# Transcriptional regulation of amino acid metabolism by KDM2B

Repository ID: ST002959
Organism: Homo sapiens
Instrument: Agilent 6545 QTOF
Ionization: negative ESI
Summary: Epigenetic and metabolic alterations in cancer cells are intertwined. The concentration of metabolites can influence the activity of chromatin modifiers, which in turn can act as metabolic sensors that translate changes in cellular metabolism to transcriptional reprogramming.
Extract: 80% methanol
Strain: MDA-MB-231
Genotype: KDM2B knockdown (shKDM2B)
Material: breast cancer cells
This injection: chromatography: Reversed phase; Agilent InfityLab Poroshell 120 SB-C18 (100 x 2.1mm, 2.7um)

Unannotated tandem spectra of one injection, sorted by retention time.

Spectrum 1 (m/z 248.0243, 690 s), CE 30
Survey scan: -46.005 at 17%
strong (>30%): 174.0240 175.0193 202.0193 203.0139 218.0310 219.0261 228.9901
medium (5-30%): 68.9942 92.9947 102.0036 102.9997 112.9837 115.0190 117.0161 130.0166 130.9909 140.9946 156.0122 173.0269 176.9971 178.9927 180.9876 182.9878 188.9969 198.9983 201.0212 206.9874 209.0018 217.0325 220.0295 221.0235 226.9919 231.0515
weak (<5%): 59.8867 71.9454 169.0262

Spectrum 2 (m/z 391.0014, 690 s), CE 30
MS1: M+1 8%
strong (>30%): 266.9876 286.9923
medium (5-30%): 216.9874
weak (<5%): 199.1182 267.9879 306.9999 347.0085 350.1940

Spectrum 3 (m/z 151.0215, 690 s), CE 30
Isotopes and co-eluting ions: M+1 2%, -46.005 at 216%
strong (>30%): 105.0157
medium (5-30%): 104.0198 131.0125
weak (<5%): 52.9466 53.0623 107.0486 122.9514 130.0166

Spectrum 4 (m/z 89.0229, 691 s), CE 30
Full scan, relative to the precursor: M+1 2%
strong (>30%): 89.0231
medium (5-30%): 51.6682 57.9411 58.0677 63.7949 71.2758

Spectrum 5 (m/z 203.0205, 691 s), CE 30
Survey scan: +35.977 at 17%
strong (>30%): 157.0152 158.0108
medium (5-30%): 129.0196 130.0166
weak (<5%): 116.9944 160.0269 173.0264 174.0219 182.9876

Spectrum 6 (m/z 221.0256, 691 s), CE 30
strong (>30%): 174.0239 175.0190 178.1234
medium (5-30%): 89.0035 92.9947 131.0119 137.0019 154.9915 176.0184 179.1268 180.9922 185.8737 191.0140 192.9873 200.9969 203.0148
weak (<5%): 77.1008 99.9129 113.0008 130.0166 145.0284 177.0149 177.8444 184.8783 190.0188

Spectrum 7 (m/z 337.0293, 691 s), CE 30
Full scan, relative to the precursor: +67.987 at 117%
strong (>30%): 73.0277 75.0440 120.0441 179.0087 213.0134 232.9829 300.0640
medium (5-30%): 123.0303 153.0282 186.9969 193.0076 204.9881 228.9901 236.9968 248.9959 252.9899 256.9831 276.9883 296.9961 301.0669 316.9817

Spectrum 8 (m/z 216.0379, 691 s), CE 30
strong (>30%): 216.0384
medium (5-30%): 86.0084 197.0031
weak (<5%): 72.0572 85.0125 87.0051 131.0123 146.9863 152.9959 153.9462 166.9917 171.0302 174.9995 176.9971 194.9862 198.0273 199.0223

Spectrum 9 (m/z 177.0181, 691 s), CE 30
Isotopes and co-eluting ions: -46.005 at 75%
strong (>30%): 78.9574 92.9947 113.0009 131.0137 132.0120
medium (5-30%): 53.9841 72.9396 111.9328 130.0166 141.8672 177.0172

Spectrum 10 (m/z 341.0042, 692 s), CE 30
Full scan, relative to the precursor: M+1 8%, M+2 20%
strong (>30%): 216.9873 236.9968
medium (5-30%): 69.9976 232.9823 240.9881 257.0025 280.9799 300.9926
weak (<5%): 117.1351 214.9942 217.9913 224.9971 238.0001 244.9793 252.9899 254.9864 258.0060 260.9756 320.9966

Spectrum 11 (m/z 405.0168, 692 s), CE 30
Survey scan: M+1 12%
strong (>30%): 240.9879 260.9953 281.0017
medium (5-30%): 150.9471 158.8107 254.9864 284.9796 294.6938 301.0074 324.9883 344.9818
weak (<5%): 127.1024

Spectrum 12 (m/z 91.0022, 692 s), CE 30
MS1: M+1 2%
strong (>30%): 58.0660 59.0499 61.0774 64.9962 68.9329 74.0125 79.0460 80.0221 86.8667

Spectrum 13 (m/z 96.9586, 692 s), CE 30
strong (>30%): 78.9574 96.9584
weak (<5%): 71.3352 79.9555

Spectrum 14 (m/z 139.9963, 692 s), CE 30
strong (>30%): 58.6282 70.6341 89.6455 90.6776 119.3954

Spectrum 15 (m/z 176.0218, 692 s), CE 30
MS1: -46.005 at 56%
strong (>30%): 146.9592
medium (5-30%): 92.9946 113.0008 118.9651 130.0166 131.0137 147.9630 154.9915 160.9758 176.0206
weak (<5%): 77.0033 78.9574 115.0190

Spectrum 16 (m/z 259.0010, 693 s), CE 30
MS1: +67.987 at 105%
strong (>30%): 129.0197 130.0152 174.9971
medium (5-30%): 83.0487 128.0232 131.0123 146.9372 154.9904 192.9866 195.0043 198.9983 215.0420 216.0387 217.0354 217.9943 218.9868 238.9920 242.0345
weak (<5%): 63.0481 101.0970 153.1809 170.9857 197.1527 198.1490 199.1342 229.1446 230.9849 241.1443

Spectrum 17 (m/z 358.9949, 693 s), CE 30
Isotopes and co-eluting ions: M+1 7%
strong (>30%): 254.9860
medium (5-30%): 70.0615 255.9896 274.9901 278.9885
weak (<5%): 189.1646 209.0247 215.0121 232.9857 235.0194 250.9942 298.9966 314.0318

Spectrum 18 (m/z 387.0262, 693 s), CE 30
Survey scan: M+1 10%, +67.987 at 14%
strong (>30%): 222.9999 243.0056 263.0111 282.9824
medium (5-30%): 83.0423 112.9848 216.9907 236.9933 254.9864 266.9879 286.9934 306.9999 326.9869

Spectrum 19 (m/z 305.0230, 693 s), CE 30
strong (>30%): 173.0270 174.0222 175.0193 287.0394 288.0334
medium (5-30%): 130.0165 131.0123 154.9915 178.9904 181.0084 192.9898 201.0131 204.9908 216.9877 220.9832 224.9971 243.0307 244.0256 244.9825 261.0433 262.0389 264.9901 284.9978 286.0406
weak (<5%): 120.0440 129.0198 140.9993 144.9324 197.0005 214.9942 236.9933 240.9881 255.9974 260.0464

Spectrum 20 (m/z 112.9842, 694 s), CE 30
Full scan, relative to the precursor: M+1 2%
strong (>30%): 68.9942
medium (5-30%): 112.9848
weak (<5%): 71.2621

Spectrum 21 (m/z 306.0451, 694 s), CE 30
strong (>30%): 174.0240 175.0190 266.9868 288.0331
medium (5-30%): 130.0163 131.0123 154.9915 173.0268 192.9898 216.9907 218.0310 220.9829 226.9950 242.9840 244.0296 244.9830 246.9993 261.0436 262.0374 263.0352 264.9882 287.0388 289.0325
weak (<5%): 72.0950 120.0440 178.9927 181.0084 198.9983 201.0131 202.9929 219.0268 224.9971 230.9416 240.9881 245.9862 306.0480

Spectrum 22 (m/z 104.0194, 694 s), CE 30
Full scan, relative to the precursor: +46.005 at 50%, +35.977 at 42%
strong (>30%): 66.4881 89.0153

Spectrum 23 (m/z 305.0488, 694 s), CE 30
strong (>30%): 173.0270 174.0221 175.0193 244.9827 287.0386 288.0339
medium (5-30%): 130.0152 131.0121 154.9920 178.9927 181.0080 192.9873 201.0131 216.9910 220.9827 224.9971 243.0307 244.0292 261.0433 262.0385 264.9872 286.0421
weak (<5%): 129.0198 144.1150 147.0776 182.9878 190.9915 198.9983 204.9908 233.1004 236.9968 284.9978

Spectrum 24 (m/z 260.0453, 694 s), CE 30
strong (>30%): 129.0198 130.0166
medium (5-30%): 131.0123 216.0384 217.0327 218.0307 242.0348 243.0304 260.0467
weak (<5%): 75.0074 128.0233 154.9915 174.9973 192.9903 201.1129 220.9829 240.9917

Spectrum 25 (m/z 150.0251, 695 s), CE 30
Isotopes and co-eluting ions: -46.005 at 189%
strong (>30%): 104.0196 105.0159
medium (5-30%): 78.9986 122.9514 130.0155 131.0119
weak (<5%): 72.9425 80.9626

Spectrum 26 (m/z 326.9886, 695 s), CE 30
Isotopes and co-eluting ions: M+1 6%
strong (>30%): 242.9874
medium (5-30%): 216.9874 266.9871 286.9934
weak (<5%): 92.9947 220.9829 243.9895 246.9993 306.9744 326.9869

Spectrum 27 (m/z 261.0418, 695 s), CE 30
strong (>30%): 130.0166 131.0123
medium (5-30%): 129.0198 217.0331 218.0312 243.0308 244.0258 261.0397
weak (<5%): 216.0391 219.0270 220.9829 240.9881

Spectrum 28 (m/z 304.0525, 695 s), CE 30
strong (>30%): 173.0271 174.0241 244.9822 286.0414 287.0390
medium (5-30%): 120.0440 129.0198 130.0166 131.0123 154.9915 170.9857 172.0317 175.0193 178.9904 181.0084 192.9898 194.9862 198.9983 201.0131 214.9942 216.9903 220.9824 223.0002 224.9971 234.9989 242.0348 243.0307 260.0424 261.0436 262.0385 262.9947 264.9915 282.9823 283.9828 284.9978
weak (<5%): 256.9831

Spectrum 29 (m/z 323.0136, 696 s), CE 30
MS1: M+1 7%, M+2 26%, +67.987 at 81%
strong (>30%): 192.9895 198.9982 216.9905 219.0056 242.9876 282.9783
medium (5-30%): 68.9942 69.9382 71.8812 96.9683 130.9909 154.9915 178.9927 197.0031 198.7695 214.9942 222.9812 230.9849 236.9933 239.0133 254.9864 258.9797 262.9947 273.7809 302.9836

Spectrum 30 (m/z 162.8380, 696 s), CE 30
strong (>30%): 162.8379
medium (5-30%): 69.9521 118.9918 142.9910
weak (<5%): 89.0041 92.9947 131.0123 135.0443

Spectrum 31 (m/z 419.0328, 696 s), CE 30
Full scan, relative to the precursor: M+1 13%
strong (>30%): 255.0055 266.9879 275.0096 294.9819
medium (5-30%): 62.0603 135.0384 208.1447 228.9901 234.9989 248.9959 278.9885 291.2222 314.9893 388.8697

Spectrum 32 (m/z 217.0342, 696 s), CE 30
strong (>30%): 217.0328
medium (5-30%): 86.0085 87.0052 172.0274
weak (<5%): 71.9205 85.0125 107.9514 130.0152 131.0123 133.0090 143.0348 144.0313 146.9862 152.9959 156.9890 171.0302 176.9948 188.0394 197.0031 199.0223 200.0203

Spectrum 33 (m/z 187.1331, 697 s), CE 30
strong (>30%): 187.1328
medium (5-30%): 116.9945 123.0057 125.0958 143.0705 147.0049 166.9914
weak (<5%): 92.9938 99.9243 100.0656 117.9656 141.8672

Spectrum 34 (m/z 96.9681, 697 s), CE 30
strong (>30%): 78.9574
medium (5-30%): 79.9557

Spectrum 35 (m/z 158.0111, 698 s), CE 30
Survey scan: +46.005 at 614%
strong (>30%): 130.0166 131.0123
medium (5-30%): 92.9947 97.0644 102.9868 113.0600 114.9874 129.0198 158.0107
weak (<5%): 86.9928 87.9754 89.0225

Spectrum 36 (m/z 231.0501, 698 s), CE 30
strong (>30%): 210.9992 231.0512
medium (5-30%): 86.0085 87.0051 99.9243 116.9945 130.9909 182.9878 187.8707 190.9917
weak (<5%): 59.0124 115.9193 171.1024 180.9876

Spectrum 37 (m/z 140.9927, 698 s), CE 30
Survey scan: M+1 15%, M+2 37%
strong (>30%): 50.1265 52.5776 70.5334 71.7675 110.3547 111.9890

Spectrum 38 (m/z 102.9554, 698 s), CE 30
strong (>30%): 59.0395

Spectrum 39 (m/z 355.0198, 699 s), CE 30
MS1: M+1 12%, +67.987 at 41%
strong (>30%): 204.9879 210.9989 231.0052 251.0134
medium (5-30%): 120.9889 166.0480 190.9890 220.9829 226.9917 246.9993 254.9864 266.9879 270.9776 274.9967 294.9819 314.9893
weak (<5%): 164.9113 166.7953 194.2471

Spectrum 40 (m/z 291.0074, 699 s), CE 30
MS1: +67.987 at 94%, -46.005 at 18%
strong (>30%): 130.0167 186.9970 207.0047
medium (5-30%): 70.9652 129.0198 131.0126 145.0285 166.9917 182.9878 202.9929 204.9884 210.9818 217.0359 218.0310 227.0112 230.9881 243.0271 244.0256 245.0266 250.9942 262.0385 270.9770
weak (<5%): 133.9745 169.2077 170.0732 180.9899 188.0002 205.9911 246.0265
